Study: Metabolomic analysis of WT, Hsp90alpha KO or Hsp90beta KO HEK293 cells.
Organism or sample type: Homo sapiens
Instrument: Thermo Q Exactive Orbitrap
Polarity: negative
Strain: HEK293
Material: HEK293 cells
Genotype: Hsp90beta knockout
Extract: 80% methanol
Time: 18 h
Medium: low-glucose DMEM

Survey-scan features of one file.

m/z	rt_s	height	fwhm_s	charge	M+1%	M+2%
380.544	885	3.4e4	13	-	-	-
355.315	885	3.1e4	17	-	-	-
170.082	885	2.8e4	75	-	-	-
263.475	885	2.7e4	8	-	-	-
191.009	886	1.1e5	23	-	-	-
295.984	886	6.2e4	17	-	-	-
240.485	886	5.3e4	22	-	-	-
172.062	886	4.9e4	35	-	-	-
282.479	886	4.2e4	5	-	-	-
199.134	886	3.6e4	243	-	-	-
167.010	886	3.6e4	142	-	-	-
584.973	886	3.5e4	9	-	-	-
211.061	886	3.5e4	15	-	-	-
91.031	886	3.5e4	23	-	-	-
568.987	886	3.4e4	13	-	-	-
140.010	886	3.1e4	17	-	-	-
282.985	888	6.2e4	17	2	57	-
154.026	888	4.4e4	144	-	-	-
155.035	888	4.1e4	294	-	-	-
141.092	888	3.5e4	272	-	-	-
699.918	888	3.1e4	12	-	-	-
293.978	888	2.9e4	9	-	-	-
112.023	888	2.6e4	58	-	-	-
105.038	888	2.5e4	9	-	-	-
310.978	889	2.6e5	25	-	-	-
168.999	889	1.4e5	17	-	-	-
282.484	889	6.9e4	13	-	-	-
292.975	889	4.2e4	15	-	-	-
332.948	889	3.7e4	20	-	-	-
173.046	889	3.4e4	140	-	-	-
119.025	889	3.4e4	202	-	-	-
290.945	890	7.9e4	14	-	-	-
310.967	890	7.4e4	19	-	-	-
288.997	890	6.8e4	19	-	-	-
300.458	890	5.2e4	25	-	-	-
101.036	890	4.0e4	257	-	-	-
189.044	890	3.4e4	10	-	-	-
145.026	890	3.2e4	66	-	-	-
232.988	890	2.6e4	8	-	-	-
275.017	891	1.4e5	31	-	-	-
213.002	891	1.3e5	23	-	-	-
196.036	891	1.2e5	23	-	-	-
273.022	891	6.7e4	18	-	-	-
193.035	891	5.4e4	8	-	-	-
184.955	891	5.3e4	19	-	-	-
290.968	891	5.2e4	21	-	-	-
294.992	891	5.0e4	23	-	-	-
342.517	891	4.6e4	10	-	-	-
167.035	891	4.0e4	227	-	-	-
408.943	891	3.7e4	14	-	-	-
163.051	891	3.0e4	44	-	-	-
405.029	893	8.3e4	16	-	-	-
312.985	893	5.6e4	25	-	-	-
406.992	893	4.2e4	10	-	-	-
312.955	893	3.3e4	26	-	-	-
143.021	893	2.8e4	12	-	-	-
152.072	893	2.8e4	163	-	-	-
408.955	894	1.1e5	26	-	-	-
442.987	894	8.2e4	35	-	-	-
248.978	894	3.5e4	23	-	-	-
170.997	894	2.6e4	21	-	-	-
154.034	894	2.5e4	26	-	-	-
436.966	895	8.5e4	27	-	-	-
332.960	895	7.7e4	21	-	-	-
131.026	895	4.6e4	20	-	-	-
430.937	895	4.5e4	23	-	-	-
91.030	895	4.1e4	17	-	-	-
410.962	895	3.1e4	5	-	-	-
85.004	895	3.1e4	18	-	-	-
148.033	895	2.7e4	18	-	-	-
172.001	895	2.7e4	17	-	-	-
264.160	895	2.7e4	23	-	-	-
122.025	897	1.7e5	21	-	-	-
173.057	897	3.0e4	25	-	-	-
149.036	897	2.9e4	79	-	-	-
111.020	898	3.2e5	260	-	-	-
344.005	898	1.3e5	30	-	-	-
360.971	898	7.4e4	39	-	-	-
295.005	898	5.1e4	29	-	-	-
140.024	898	2.8e4	31	-	-	-
511.005	898	2.7e4	16	-	-	-
166.034	898	2.5e4	25	-	-	-
189.031	899	2.8e4	166	-	-	-
166.054	899	2.6e4	20	-	-	-
130.061	901	1.0e5	43	-	-	-
347.013	901	4.4e4	31	-	-	-
200.174	901	3.0e4	27	-	-	-
194.989	901	2.7e4	30	-	-	-
556.926	901	2.7e4	18	-	-	-
130.023	902	1.4e5	16	-	-	-
85.029	902	1.3e5	44	-	-	-
366.991	902	1.1e5	43	-	-	-
143.046	902	5.6e4	254	-	-	-
98.967	902	5.6e4	174	-	-	-
461.958	902	3.5e4	26	-	-	-
194.057	902	3.2e4	47	-	-	-
118.970	902	3.1e4	20	-	-	-
485.199	903	9.7e4	27	-	-	-
562.948	903	4.3e4	36	-	-	-
148.040	903	2.9e4	75	-	-	-
